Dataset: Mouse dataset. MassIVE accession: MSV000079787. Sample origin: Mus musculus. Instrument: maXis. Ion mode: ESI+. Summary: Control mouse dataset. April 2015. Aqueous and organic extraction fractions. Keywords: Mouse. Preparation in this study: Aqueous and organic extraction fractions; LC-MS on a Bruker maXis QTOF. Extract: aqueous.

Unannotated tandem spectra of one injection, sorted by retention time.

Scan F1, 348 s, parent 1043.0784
• 1032.602 10
• 1031.578 12
• 540.280 13
• 539.282 22
• 538.279 74
• 521.276 11
• 520.264 18
• 517.296 15
• 516.297 23
• 502.260 10
• 499.301 11
• 498.285 23
• 481.283 14
• 480.277 44
• 464.263 11
• 463.271 36
• 462.265 100
• 337.253 23

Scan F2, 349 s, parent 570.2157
• 570.215 43
• 568.239 12
• 555.261 25
• 554.241 86
• 553.209 20
• 552.211 17
• 551.212 11
• 536.220 14
• 535.195 13
• 534.195 59
• 522.197 11
• 518.233 16
• 518.191 16
• 517.182 29
• 516.187 100
• 506.237 12
• 500.210 17
• 201.124 12

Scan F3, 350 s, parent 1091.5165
• 1091.510 100
• 1089.508 13
• 1088.518 11
• 1075.545 8
• 570.211 8
• 561.271 11
• 560.263 27
• 538.273 12
• 536.185 8
• 522.179 8
• 518.202 11
• 498.281 12
• 484.248 10
• 480.272 20
• 463.275 9
• 462.265 26
• 201.124 8
• 126.023 10

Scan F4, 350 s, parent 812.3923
• 749.349 34
• 740.841 33
• 740.347 41
• 739.852 100
• 555.243 62
• 554.238 89
• 538.280 77
• 536.227 81
• 520.262 37
• 518.228 37
• 503.252 47
• 502.255 51
• 500.213 64
• 484.246 39
• 480.282 35
• 462.266 82
• 395.241 35
• 337.253 40

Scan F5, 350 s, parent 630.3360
• 614.296 38
• 529.200 31
• 414.178 39
• 328.182 32
• 257.141 63
• 235.107 35
• 229.105 52
• 218.147 47
• 213.160 38
• 213.082 42
• 212.107 65
• 185.166 100
• 156.078 34
• 147.115 50
• 130.087 40
• 129.100 60
• 120.078 55
• 110.071 71

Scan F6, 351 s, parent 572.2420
• 570.216 24
• 555.247 21
• 554.245 100
• 553.206 13
• 552.202 29
• 537.203 10
• 536.241 17
• 536.228 17
• 534.196 33
• 524.242 12
• 518.191 22
• 517.192 35
• 516.183 82
• 515.167 9
• 506.216 10
• 500.164 12
• 355.263 10
• 337.257 10

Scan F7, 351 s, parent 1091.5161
• 1091.514 100
• 1089.028 16
• 1088.518 24
• 1060.278 17
• 960.963 14
• 587.295 12
• 561.258 17
• 560.260 44
• 554.244 21
• 538.279 16
• 537.213 14
• 518.190 21
• 501.211 12
• 463.264 16
• 462.265 59
• 338.253 12
• 337.252 21
• 129.098 13

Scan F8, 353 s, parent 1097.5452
• 1093.507 33
• 1092.484 19
• 1091.521 24
• 1091.231 21
• 1086.352 19
• 1077.517 29
• 998.026 27
• 992.083 24
• 939.131 19
• 888.017 19
• 568.240 23
• 562.281 21
• 561.265 35
• 560.255 100
• 520.282 26
• 462.270 65
• 389.235 19
• 244.171 20

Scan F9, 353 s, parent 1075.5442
• 1075.544 24
• 1035.530 13
• 1019.537 13
• 1017.492 17
• 965.462 14
• 562.251 17
• 561.269 35
• 560.260 100
• 555.243 22
• 538.282 24
• 502.265 13
• 463.276 20
• 462.267 53
• 240.125 15
• 181.095 14
• 159.090 14
• 155.078 12
• 148.004 16

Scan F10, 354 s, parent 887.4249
• 887.427 100
• 720.364 14
• 560.260 16
• 554.240 19
• 536.223 14
• 530.287 14
• 520.267 15
• 462.272 31
• 342.123 14
• 337.246 19
• 258.107 17
• 215.140 13
• 201.127 16
• 157.094 14
• 136.079 27
• 120.080 31
• 110.073 14
• 104.051 15

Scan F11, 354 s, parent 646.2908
• 644.010 14
• 573.253 5
• 572.254 10
• 558.227 4
• 556.246 20
• 555.250 45
• 554.246 100
• 536.238 4
• 415.459 4
• 326.187 6
• 213.090 4
• 199.151 4
• 177.178 4
• 159.090 5
• 157.129 4
• 157.096 5
• 130.094 4
• 110.067 5

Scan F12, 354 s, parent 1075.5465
• 1075.550 20
• 1057.554 17
• 902.458 26
• 823.349 18
• 562.266 22
• 561.267 19
• 560.264 100
• 555.246 18
• 554.248 25
• 538.282 39
• 502.211 37
• 484.238 18
• 480.285 19
• 470.295 20
• 462.266 23
• 337.249 18
• 203.095 20
• 148.002 16

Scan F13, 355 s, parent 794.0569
• 732.349 36
• 555.241 39
• 554.242 78
• 500.221 43
• 480.277 37
• 463.267 43
• 462.271 80
• 337.249 35
• 316.152 56
• 286.138 39
• 229.154 45
• 201.121 71
• 174.129 39
• 173.126 100
• 159.089 49
• 136.077 41
• 129.101 69
• 120.082 48

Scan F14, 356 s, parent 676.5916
• 554.248 17
• 464.217 13
• 412.293 14
• 334.143 13
• 294.151 11
• 245.071 22
• 244.161 14
• 243.138 14
• 217.083 12
• 215.137 16
• 213.157 22
• 195.088 21
• 187.107 100
• 185.161 15
• 160.114 15
• 159.113 94
• 120.079 28
• 110.073 24

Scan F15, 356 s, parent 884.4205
• 744.706 60
• 741.372 40
• 674.390 41
• 673.394 100
• 586.359 44
• 560.268 53
• 554.245 39
• 515.318 41
• 462.270 63
• 400.191 37
• 326.184 39
• 240.094 36
• 215.138 38
• 195.081 47
• 185.164 36
• 159.090 39
• 136.075 47
• 110.071 47

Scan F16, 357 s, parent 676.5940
• 431.184 13
• 358.163 12
• 324.132 14
• 248.135 12
• 245.076 15
• 244.165 10
• 231.127 10
• 226.121 11
• 217.080 10
• 215.139 15
• 213.160 13
• 200.099 10
• 187.108 65
• 185.165 10
• 159.112 100
• 129.101 13
• 120.080 21
• 110.069 12

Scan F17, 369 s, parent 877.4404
• 850.435 29
• 703.757 25
• 681.342 23
• 505.267 39
• 447.223 29
• 401.165 37
• 337.168 28
• 285.155 37
• 241.080 34
• 240.132 51
• 235.107 24
• 226.126 29
• 201.123 29
• 200.140 26
• 188.107 23
• 136.075 51
• 129.101 54
• 120.081 100

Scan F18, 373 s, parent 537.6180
• 518.292 18
• 405.198 11
• 344.164 12
• 277.151 16
• 269.123 13
• 260.144 15
• 249.158 16
• 231.097 13
• 229.118 13
• 217.080 12
• 201.124 100
• 175.119 20
• 173.054 12
• 158.092 16
• 141.102 12
• 138.085 13
• 136.074 53
• 129.100 25

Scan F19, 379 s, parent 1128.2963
• 812.457 47
• 811.455 100
• 601.321 29
• 568.301 23
• 461.251 13
• 406.732 32
• 406.232 34
• 356.143 16
• 355.200 18
• 334.142 19
• 276.135 18
• 249.115 12
• 244.165 36
• 211.144 31
• 185.130 14
• 121.082 15
• 120.079 96
• 102.052 13

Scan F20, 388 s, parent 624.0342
• 624.033 3
• 622.029 100
• 558.017 5
• 540.005 13
• 477.988 4
• 475.994 4
• 455.985 4
• 413.978 2
• 393.968 3

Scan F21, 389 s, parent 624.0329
• 624.031 2
• 622.028 100
• 558.015 4
• 540.007 12
• 477.989 5
• 475.993 4
• 455.989 3
• 393.969 3

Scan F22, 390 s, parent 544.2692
• 544.267 100
• 542.248 12
• 541.257 10
• 538.256 9
• 536.728 5
• 536.230 6
• 527.261 5
• 526.256 12
• 524.228 10
• 520.698 6
• 515.737 5
• 508.248 12
• 505.273 5
• 505.229 6
• 502.228 6
• 321.266 6
• 224.002 6
• 208.001 8

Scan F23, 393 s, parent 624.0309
• 624.035 3
• 622.028 100
• 558.016 4
• 540.005 13
• 477.990 4
• 475.992 4
• 455.988 3
• 413.975 2
• 393.972 3
• 351.960 2

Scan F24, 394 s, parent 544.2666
• 544.264 100
• 542.232 11
• 539.246 5
• 538.245 10
• 534.273 4
• 527.255 8
• 526.252 9
• 520.230 5
• 519.209 4
• 518.190 10
• 510.253 4
• 509.247 4
• 508.246 10
• 506.249 4
• 340.271 3
• 339.265 6
• 321.257 4
• 270.179 3

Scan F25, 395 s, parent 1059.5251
• 1059.514 100
• 991.005 22
• 848.463 21
• 824.389 18
• 544.265 42
• 538.262 27
• 537.250 21
• 520.262 19
• 502.229 26
• 465.290 21
• 464.280 64
• 355.198 25
• 199.139 18
• 160.092 30
• 159.090 29
• 143.120 21
• 129.103 24
• 120.078 22

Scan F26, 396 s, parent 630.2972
• 559.268 5
• 557.263 11
• 556.259 23
• 541.250 4
• 540.251 11
• 539.322 4
• 539.249 18
• 538.250 100
• 530.210 4
• 520.236 4
• 493.501 4
• 486.268 4
• 455.366 4
• 406.229 4
• 388.728 3
• 387.098 4
• 311.188 4
• 201.128 4

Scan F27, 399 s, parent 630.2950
• 615.230 5
• 571.295 5
• 561.725 5
• 557.262 7
• 556.259 24
• 544.255 8
• 542.253 5
• 540.853 5
• 540.240 10
• 539.251 36
• 538.251 100
• 536.237 6
• 520.259 9
• 502.216 7
• 478.113 6
• 365.247 5
• 141.098 8
• 99.044 5

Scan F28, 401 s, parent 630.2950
• 573.232 7
• 561.754 7
• 557.270 7
• 556.267 31
• 540.261 9
• 539.254 38
• 538.755 8
• 538.535 8
• 538.249 100
• 536.236 12
• 519.731 7
• 502.229 18
• 475.054 7
• 449.865 7
• 401.661 7
• 397.714 8
• 332.152 7
• 175.117 11

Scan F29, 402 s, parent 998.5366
• 842.383 22
• 701.431 20
• 697.809 22
• 691.383 22
• 545.279 21
• 482.285 27
• 465.285 30
• 464.278 100
• 314.209 21
• 312.192 22
• 298.146 22
• 229.154 75
• 217.134 35
• 187.111 21
• 159.091 30
• 136.078 20
• 135.002 20
• 129.102 56

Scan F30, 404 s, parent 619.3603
• 558.015 45
• 541.005 14
• 540.005 100
• 477.988 48
• 475.993 18
• 455.988 22
• 415.968 14
• 413.977 19
• 393.966 24
• 391.970 11
• 373.965 8
• 353.956 8
• 351.958 11
• 331.954 11
• 311.947 7
• 292.917 7
• 289.944 11
• 269.932 8

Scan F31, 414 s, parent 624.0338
• 624.034 3
• 622.028 100
• 558.014 4
• 541.007 3
• 540.006 13
• 477.989 5
• 475.991 4
• 455.986 3
• 393.969 3

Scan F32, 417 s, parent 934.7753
• 737.391 31
• 357.181 33
• 357.142 32
• 340.141 37
• 244.092 63
• 240.126 33
• 231.100 56
• 229.081 41
• 228.135 41
• 227.101 45
• 201.123 55
• 201.084 42
• 186.085 32
• 173.125 34
• 136.073 59
• 129.100 92
• 120.080 100
• 110.070 44

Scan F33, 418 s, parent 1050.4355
• 470.224 26
• 374.168 29
• 357.139 67
• 319.196 22
• 246.105 29
• 244.091 100
• 229.118 23
• 229.083 29
• 227.101 36
• 226.081 22
• 216.096 29
• 201.088 31
• 199.105 21
• 136.075 45
• 133.062 24
• 129.101 52
• 120.080 70
• 101.069 24

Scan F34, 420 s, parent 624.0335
• 624.032 2
• 622.029 100
• 558.017 4
• 541.009 3
• 540.006 13
• 477.988 5
• 475.994 3
• 455.985 3
• 415.971 2
• 413.977 3
• 393.971 4

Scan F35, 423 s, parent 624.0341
• 624.028 3
• 622.029 100
• 558.016 5
• 540.005 12
• 477.990 5
• 475.993 4
• 455.987 2
• 393.971 3

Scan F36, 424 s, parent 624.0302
• 624.031 3
• 622.029 100
• 558.017 6
• 540.007 13
• 477.987 6
• 475.991 3
• 455.987 3
• 415.971 2
• 413.975 2
• 393.970 3
• 351.959 2

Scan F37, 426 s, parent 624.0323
• 624.031 3
• 622.028 100
• 558.016 4
• 541.008 2
• 540.005 12
• 477.989 6
• 475.995 4
• 455.987 3
• 415.970 3
• 413.975 3
• 393.969 3
• 331.953 2

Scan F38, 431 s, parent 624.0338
• 624.033 3
• 622.029 100
• 558.014 5
• 541.007 2
• 540.005 15
• 477.990 5
• 475.991 3
• 455.986 3
• 413.974 2
• 393.970 4

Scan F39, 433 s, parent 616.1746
• 616.174 100
• 614.188 5
• 596.809 4
• 559.182 7
• 558.171 14
• 557.161 38
• 556.170 6
• 544.428 4
• 543.158 6
• 530.036 4
• 498.154 4
• 416.031 4
• 405.063 4
• 332.961 5
• 303.082 4
• 278.994 4
• 149.089 4
• 120.085 4

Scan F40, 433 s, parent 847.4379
• 328.108 45
• 317.153 34
• 228.164 41
• 227.140 34
• 201.123 65
• 173.130 43
• 169.063 39
• 159.111 83
• 159.090 37
• 156.077 42
• 136.075 58
• 129.102 100
• 120.079 96
• 114.052 35
• 110.071 87
• 104.051 46
• 102.054 36
• 91.053 36

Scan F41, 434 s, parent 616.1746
• 616.173 100
• 614.179 6
• 592.945 2
• 559.162 5
• 558.165 25
• 557.161 36
• 530.663 2
• 526.637 2
• 515.967 2
• 498.151 7
• 484.229 3
• 424.726 2
• 252.907 2
• 247.105 2
• 236.010 2
• 184.168 2
• 129.099 2
• 120.080 3

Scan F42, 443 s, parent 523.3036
• 523.302 100
• 505.291 17
• 469.186 12
• 461.301 38
• 442.927 12
• 419.440 12
• 417.957 12
• 395.653 12
• 387.027 13
• 372.665 17
• 365.077 13
• 323.801 15
• 308.249 12
• 292.171 13
• 263.841 13
• 255.099 12
• 233.984 13
• 147.998 12

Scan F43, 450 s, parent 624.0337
• 624.033 3
• 622.029 100
• 558.015 5
• 540.006 13
• 477.989 4
• 475.991 3
• 455.986 2
• 413.974 2
• 393.971 2

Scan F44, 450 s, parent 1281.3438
• 1277.189 20
• 1259.483 18
• 1176.589 18
• 1128.713 15
• 912.452 16
• 700.357 17
• 634.297 16
• 546.687 15
• 532.871 15
• 528.301 18
• 486.208 19
• 430.271 15
• 429.271 100
• 235.109 22
• 211.140 27
• 155.080 17
• 136.078 19
• 120.080 23

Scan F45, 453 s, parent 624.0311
• 624.032 3
• 622.029 100
• 558.015 5
• 540.005 13
• 477.988 5
• 475.992 3
• 455.987 3
• 415.975 2
• 413.976 2
• 393.970 2
• 331.954 2

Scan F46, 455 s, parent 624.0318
• 624.032 2
• 622.028 100
• 558.014 6
• 541.008 3
• 540.005 16
• 477.988 6
• 475.991 4
• 455.986 3
• 413.975 2
• 393.969 4
• 331.954 3

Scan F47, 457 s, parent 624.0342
• 624.032 3
• 622.029 100
• 558.016 4
• 540.005 12
• 477.989 5
• 475.994 3
• 455.985 3
• 413.978 3
• 393.970 3

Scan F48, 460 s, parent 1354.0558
• 1333.021 30
• 1176.586 38
• 1175.565 32
• 747.311 28
• 731.371 29
• 687.611 33
• 603.319 25
• 549.300 25
• 513.269 32
• 486.199 24
• 430.275 41
• 429.273 100
• 332.192 37
• 324.231 42
• 226.117 25
• 219.118 35
• 211.142 43
• 120.078 24

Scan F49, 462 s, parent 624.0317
• 624.032 4
• 622.028 100
• 558.015 4
• 541.009 2
• 540.003 13
• 477.987 5
• 475.991 3
• 455.985 4
• 415.969 2
• 413.977 3
• 393.971 3
• 331.953 2

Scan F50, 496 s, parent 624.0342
• 624.033 3
• 622.029 100
• 558.017 5
• 540.006 15
• 477.988 5
• 475.994 3
• 455.988 2
• 415.972 2
• 393.969 4

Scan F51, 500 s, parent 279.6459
• 250.108 21
• 241.103 14
• 240.102 26
• 198.971 32
• 192.957 18
• 185.047 14
• 184.072 100
• 181.025 32
• 180.956 34
• 166.062 37
• 162.947 59
• 154.939 13
• 136.930 37
• 124.999 72
• 118.919 29
• 112.991 26
• 110.976 17
• 104.106 29

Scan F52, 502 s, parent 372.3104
• 372.312 100
• 351.961 8
• 337.198 8
• 331.958 9
• 319.189 10
• 313.236 13
• 298.110 8
• 297.986 19
• 296.925 9
• 271.934 14
• 240.098 12
• 229.920 12
• 228.907 8
• 212.207 9
• 211.207 10
• 198.985 13
• 171.987 8
• 144.104 17

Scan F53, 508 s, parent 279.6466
• 240.097 16
• 240.031 12
• 236.984 13
• 210.968 27
• 198.968 14
• 192.956 30
• 184.072 100
• 181.963 14
• 180.957 48
• 166.063 22
• 162.946 66
• 154.941 26
• 136.931 81
• 131.001 13
• 124.998 30
• 118.920 49
• 112.990 51
• 104.107 72

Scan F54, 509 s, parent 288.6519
• 259.004 26
• 258.010 25
• 256.005 31
• 252.953 22
• 240.102 22
• 237.990 34
• 222.955 22
• 214.940 29
• 210.967 28
• 199.941 31
• 192.959 32
• 184.073 100
• 169.021 22
• 156.972 21
• 154.942 48
• 140.924 26
• 136.929 72
• 124.998 60

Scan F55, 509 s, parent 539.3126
• 539.311 5
• 503.324 4
• 502.325 8
• 502.258 3
• 484.248 12
• 483.246 100
• 473.198 6
• 455.184 4
• 439.220 4
• 337.273 23
• 337.202 3
• 319.192 4
• 236.981 3
• 184.073 9
• 180.957 3
• 149.125 3
• 146.981 21
• 104.107 30

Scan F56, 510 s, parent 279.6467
• 228.980 7
• 210.969 20
• 198.969 11
• 192.957 26
• 185.077 7
• 184.072 100
• 181.026 7
• 180.957 18
• 172.951 8
• 166.062 20
• 162.946 42
• 154.941 25
• 139.027 8
• 136.930 44
• 124.999 18
• 118.920 18
• 112.990 31
• 104.107 19

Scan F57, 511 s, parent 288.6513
• 256.010 16
• 240.099 36
• 237.997 20
• 210.971 28
• 192.958 16
• 184.072 100
• 181.024 36
• 180.953 20
• 172.955 17
• 166.061 21
• 162.943 22
• 154.942 22
• 149.034 15
• 136.930 78
• 124.999 34
• 118.919 30
• 112.989 54
• 104.104 38

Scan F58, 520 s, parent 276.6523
• 228.978 23
• 214.939 22
• 213.957 29
• 210.969 48
• 196.929 22
• 192.978 23
• 192.956 24
• 184.073 100
• 180.956 22
• 166.062 26
• 162.944 46
• 158.036 31
• 136.928 76
• 135.920 22
• 131.000 20
• 124.996 20
• 112.992 80
• 104.106 35

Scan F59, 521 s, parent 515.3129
• 515.311 7
• 486.275 3
• 485.775 5
• 479.329 4
• 478.327 14
• 478.259 3
• 460.250 8
• 459.248 100
• 449.197 4
• 415.221 3
• 314.275 4
• 313.273 24
• 240.098 3
• 184.073 7
• 180.956 4
• 162.946 4
• 146.982 15
• 104.106 42

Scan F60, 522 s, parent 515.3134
• 515.311 5
• 486.276 2
• 485.775 4
• 479.332 4
• 478.327 12
• 478.258 3
• 460.251 9
• 459.247 100
• 431.184 3
• 415.222 4
• 314.276 4
• 313.273 26
• 240.098 3
• 184.073 9
• 180.957 4
• 162.946 6
• 146.981 17
• 104.107 41
